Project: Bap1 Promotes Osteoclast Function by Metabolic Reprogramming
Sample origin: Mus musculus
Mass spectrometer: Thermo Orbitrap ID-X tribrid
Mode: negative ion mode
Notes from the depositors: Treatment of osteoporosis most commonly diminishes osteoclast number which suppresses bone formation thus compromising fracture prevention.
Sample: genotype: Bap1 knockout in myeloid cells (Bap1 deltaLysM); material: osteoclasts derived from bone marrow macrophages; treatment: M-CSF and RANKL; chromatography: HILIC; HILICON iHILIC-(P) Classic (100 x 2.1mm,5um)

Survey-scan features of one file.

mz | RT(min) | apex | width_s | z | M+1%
68.127 | 8.11 | 2.8e3 | 7 | - | -
202.079 | 8.11 | 2.8e3 | 11 | - | -
69.009 | 8.11 | 2.8e3 | 13 | - | -
126.056 | 8.11 | 2.8e3 | 13 | - | -
327.309 | 8.11 | 2.8e3 | 13 | - | -
332.074 | 8.11 | 2.7e3 | 7 | - | -
76.268 | 8.11 | 2.7e3 | 7 | - | -
119.035 | 8.11 | 2.4e3 | 13 | - | -
153.030 | 8.11 | 2.4e3 | 22 | - | -
215.093 | 8.11 | 2.3e3 | 11 | - | -
245.093 | 8.11 | 2.3e3 | 17 | - | -
213.186 | 8.11 | 2.2e3 | 26 | - | -
166.051 | 8.11 | 2.0e3 | 22 | - | -
174.986 | 8.11 | 1.9e3 | 17 | - | -
159.103 | 8.11 | 1.8e3 | 15 | - | -
158.036 | 8.11 | 1.8e3 | 11 | - | -
109.029 | 8.11 | 1.7e3 | 26 | - | -
172.098 | 8.11 | 1.7e3 | 60 | - | -
117.056 | 8.11 | 1.7e3 | 22 | - | -
132.012 | 8.11 | 1.7e3 | 90 | - | -
67.030 | 8.11 | 1.7e3 | 11 | - | -
141.092 | 8.11 | 1.6e3 | 13 | - | -
311.169 | 8.11 | 1.6e3 | 15 | - | -
72.993 | 8.11 | 1.6e3 | 17 | - | -
185.155 | 8.11 | 1.6e3 | 20 | - | -
303.233 | 8.11 | 1.5e3 | 11 | - | -
105.046 | 8.11 | 1.5e3 | 26 | - | -
243.124 | 8.11 | 1.5e3 | 43 | - | -
153.056 | 8.11 | 1.4e3 | 13 | - | -
117.046 | 8.11 | 1.4e3 | 20 | - | -
267.233 | 8.11 | 1.4e3 | 15 | - | -
173.046 | 8.11 | 1.4e3 | 26 | - | -
213.113 | 8.11 | 1.3e3 | 39 | - | -
121.041 | 8.14 | 2.1e4 | 32 | 1 | 8
611.168 | 8.14 | 1.9e4 | 7 | 1 | 23
80.965 | 8.14 | 1.0e4 | 85 | - | -
91.040 | 8.14 | 9.7e3 | 60 | - | -
338.049 | 8.14 | 9.4e3 | 9 | - | -
787.101 | 8.14 | 9.1e3 | 13 | 1 | 78
554.123 | 8.14 | 8.7e3 | 7 | - | -
253.218 | 8.14 | 6.6e3 | 18 | - | -
74.991 | 8.14 | 5.1e3 | 7 | - | -
68.127 | 8.14 | 4.2e3 | 9 | - | -
81.046 | 8.14 | 4.0e3 | 298 | - | -
126.031 | 8.14 | 4.0e3 | 294 | - | -
144.067 | 8.14 | 3.4e3 | 34 | - | -
633.578 | 8.14 | 3.3e3 | 7 | - | -
145.051 | 8.14 | 3.3e3 | 119 | - | -
221.155 | 8.14 | 3.1e3 | 87 | - | -
709.115 | 8.14 | 3.0e3 | 11 | 1 | 72
236.106 | 8.14 | 2.9e3 | 85 | - | -
196.867 | 8.14 | 2.7e3 | 13 | - | -
77.014 | 8.14 | 2.6e3 | 15 | - | -
239.140 | 8.14 | 2.6e3 | 22 | - | -
115.076 | 8.14 | 2.4e3 | 64 | - | -
164.035 | 8.14 | 2.3e3 | 28 | - | -
238.109 | 8.14 | 2.3e3 | 13 | - | -
149.047 | 8.14 | 2.3e3 | 17 | - | -
199.134 | 8.14 | 2.2e3 | 15 | - | -
185.057 | 8.14 | 2.2e3 | 9 | - | -
254.221 | 8.14 | 2.0e3 | 13 | - | -
99.028 | 8.14 | 1.8e3 | 26 | - | -
151.061 | 8.14 | 1.7e3 | 20 | - | -
135.056 | 8.14 | 1.7e3 | 30 | - | -
131.036 | 8.14 | 1.6e3 | 24 | - | -
138.056 | 8.14 | 1.6e3 | 87 | - | -
259.119 | 8.14 | 1.5e3 | 17 | - | -
131.046 | 8.14 | 1.5e3 | 26 | - | -
224.983 | 8.14 | 1.3e3 | 64 | - | -
158.061 | 8.14 | 1.2e3 | 78 | - | -
143.046 | 8.14 | 1.1e3 | 183 | - | -
88.040 | 8.17 | 2.7e4 | 43 | 1 | 6
126.905 | 8.17 | 9.1e3 | 87 | - | -
86.975 | 8.17 | 7.9e3 | 11 | - | -
95.025 | 8.17 | 5.4e3 | 107 | - | -
241.217 | 8.17 | 4.9e3 | 22 | - | -
380.015 | 8.17 | 3.0e3 | 9 | - | -
96.985 | 8.17 | 2.0e3 | 41 | - | -
165.067 | 8.17 | 1.7e3 | 22 | - | -
145.041 | 8.17 | 1.5e3 | 32 | - | -
176.527 | 8.20 | 8.8e3 | 7 | - | -
353.004 | 8.20 | 6.0e3 | 7 | - | -
304.553 | 8.20 | 3.4e3 | 6 | - | -
175.998 | 8.20 | 1.9e3 | 9 | - | -
350.920 | 8.23 | 1.4e4 | 9 | - | -
610.115 | 8.23 | 5.6e3 | 6 | - | -
173.497 | 8.23 | 4.9e3 | 22 | - | -
640.138 | 8.23 | 3.5e3 | 11 | - | -
477.541 | 8.23 | 3.3e3 | 9 | - | -
376.043 | 8.23 | 2.6e3 | 7 | - | -
175.025 | 8.23 | 2.3e3 | 18 | - | -
252.934 | 8.23 | 2.2e3 | 9 | - | -
189.041 | 8.23 | 1.7e3 | 25 | - | -
114.936 | 8.26 | 5.8e3 | 9 | - | -
156.941 | 8.26 | 1.8e3 | 25 | - | -
124.007 | 8.29 | 1.5e4 | 8 | - | -
93.019 | 8.29 | 3.5e3 | 11 | - | -
639.134 | 8.29 | 2.6e3 | 9 | - | -
110.985 | 8.29 | 2.2e3 | 13 | - | -
319.065 | 8.29 | 1.8e3 | 9 | - | -
191.025 | 8.33 | 1.4e4 | 13 | - | -
639.144 | 8.33 | 4.2e3 | 8 | - | -
95.006 | 8.33 | 3.9e3 | 8 | - | -
826.080 | 8.33 | 2.6e3 | 8 | - | -
622.561 | 8.33 | 2.1e3 | 21 | - | -
87.009 | 8.36 | 1.9e4 | 17 | 1 | 3
129.019 | 8.36 | 9.4e3 | 17 | - | -
212.989 | 8.36 | 7.3e3 | 9 | - | -
147.030 | 8.36 | 6.5e3 | 34 | - | -
191.026 | 8.36 | 5.9e3 | 15 | - | -
126.989 | 8.36 | 5.7e3 | 11 | - | -
173.009 | 8.36 | 5.5e3 | 17 | - | -
217.016 | 8.36 | 4.8e3 | 13 | - | -
168.999 | 8.36 | 3.8e3 | 13 | - | -
213.002 | 8.36 | 3.3e3 | 9 | - | -
191.029 | 8.36 | 3.2e3 | 13 | - | -
191.011 | 8.36 | 2.8e3 | 11 | - | -
366.985 | 8.36 | 2.1e3 | 8 | - | -
231.000 | 8.36 | 1.9e3 | 13 | - | -
388.964 | 8.36 | 1.6e3 | 8 | - | -
388.955 | 8.36 | 1.6e3 | 9 | - | -
273.011 | 8.36 | 1.3e3 | 11 | - | -
191.038 | 8.36 | 1.1e3 | 8 | - | -
604.073 | 8.39 | 6.6e3 | 11 | - | -
604.065 | 8.39 | 4.8e3 | 11 | - | -
388.967 | 8.39 | 2.3e3 | 9 | - | -
548.863 | 8.39 | 2.1e3 | 8 | - | -
293.997 | 8.39 | 2.1e3 | 19 | - | -
191.034 | 8.39 | 1.3e3 | 13 | - | -
191.014 | 8.42 | 9.4e3 | 15 | - | -
573.120 | 8.42 | 4.4e3 | 11 | - | -
442.019 | 8.42 | 4.2e3 | 11 | - | -
573.113 | 8.42 | 2.7e3 | 10 | - | -
130.087 | 8.45 | 1.8e4 | 19 | - | -
87.009 | 8.45 | 1.7e4 | 9 | 1 | 4
294.994 | 8.45 | 9.8e3 | 17 | - | -
482.963 | 8.45 | 4.5e3 | 9 | - | -
526.883 | 8.45 | 3.8e3 | 15 | - | -
621.038 | 8.45 | 1.7e3 | 8 | - | -
86.975 | 8.48 | 1.8e4 | 36 | - | -
116.929 | 8.48 | 1.8e4 | 9 | - | -
93.001 | 8.48 | 1.8e4 | 11 | - | -
78.959 | 8.48 | 1.3e4 | 13 | - | -
442.016 | 8.48 | 3.8e3 | 11 | - | -
653.585 | 8.48 | 2.8e3 | 9 | 2 | 56
162.893 | 8.48 | 2.7e3 | 23 | - | -
160.893 | 8.48 | 1.7e3 | 23 | - | -
286.024 | 8.48 | 1.3e3 | 19 | - | -
336.039 | 8.48 | 1.3e3 | 10 | - | -
158.893 | 8.48 | 1.2e3 | 26 | - | -
161.894 | 8.48 | 1.1e3 | 13 | - | -
80.965 | 8.52 | 8.5e3 | 40 | - | -
477.050 | 8.52 | 4.2e3 | 11 | 2 | 38
93.019 | 8.52 | 3.6e3 | 30 | - | -
156.951 | 8.52 | 2.5e3 | 9 | - | -
159.894 | 8.52 | 2.0e3 | 26 | - | -
161.009 | 8.52 | 1.5e3 | 15 | - | -
121.041 | 8.55 | 1.5e4 | 21 | - | -
75.009 | 8.55 | 1.5e4 | 11 | - | -
155.002 | 8.55 | 1.0e4 | 51 | - | -
88.004 | 8.55 | 8.0e3 | 28 | - | -
158.950 | 8.55 | 5.0e3 | 76 | - | -
316.034 | 8.55 | 4.9e3 | 9 | - | -
622.065 | 8.55 | 2.4e3 | 9 | - | -
356.387 | 8.55 | 2.1e3 | 11 | - | -
351.311 | 8.55 | 2.0e3 | 52 | - | -
99.020 | 8.58 | 1.8e4 | 9 | - | -
535.086 | 8.58 | 1.0e4 | 11 | 2 | 37
199.957 | 8.58 | 2.1e3 | 90 | - | -
476.004 | 8.58 | 1.8e3 | 13 | - | -
106.965 | 8.58 | 1.3e3 | 28 | - | -
67.030 | 8.58 | 1.2e3 | 13 | - | -
196.926 | 8.61 | 1.3e3 | 51 | - | -
116.928 | 8.64 | 1.7e4 | 13 | - | -
166.054 | 8.64 | 1.6e4 | 185 | - | -
214.937 | 8.64 | 1.4e4 | 113 | - | -
78.959 | 8.64 | 1.2e4 | 32 | - | -
176.961 | 8.64 | 8.1e3 | 128 | - | -
174.961 | 8.64 | 6.5e3 | 80 | - | -
255.230 | 8.64 | 4.6e3 | 44 | - | -
157.949 | 8.64 | 4.5e3 | 94 | - | -
372.890 | 8.64 | 2.5e3 | 111 | - | -
454.022 | 8.64 | 1.3e3 | 13 | - | -
145.087 | 8.64 | 1.3e3 | 92 | - | -
248.024 | 8.64 | 1.2e3 | 8 | - | -
436.884 | 8.64 | 1.2e3 | 38 | - | -
122.061 | 8.64 | 1.2e3 | 11 | - | -
130.087 | 8.67 | 1.8e4 | 15 | - | -
116.072 | 8.67 | 8.4e3 | 15 | - | -
526.885 | 8.67 | 6.6e3 | 50 | - | -
114.936 | 8.67 | 5.7e3 | 69 | - | -
548.866 | 8.67 | 5.4e3 | 30 | - | -
156.951 | 8.67 | 4.6e3 | 44 | - | -
173.497 | 8.67 | 4.0e3 | 17 | - | -
94.990 | 8.67 | 4.0e3 | 78 | - | -
258.182 | 8.67 | 2.8e3 | 11 | - | -
414.859 | 8.67 | 2.4e3 | 42 | - | -
570.847 | 8.67 | 2.2e3 | 29 | - | -
90.028 | 8.67 | 1.3e3 | 55 | - | -
209.030 | 8.67 | 1.3e3 | 27 | - | -
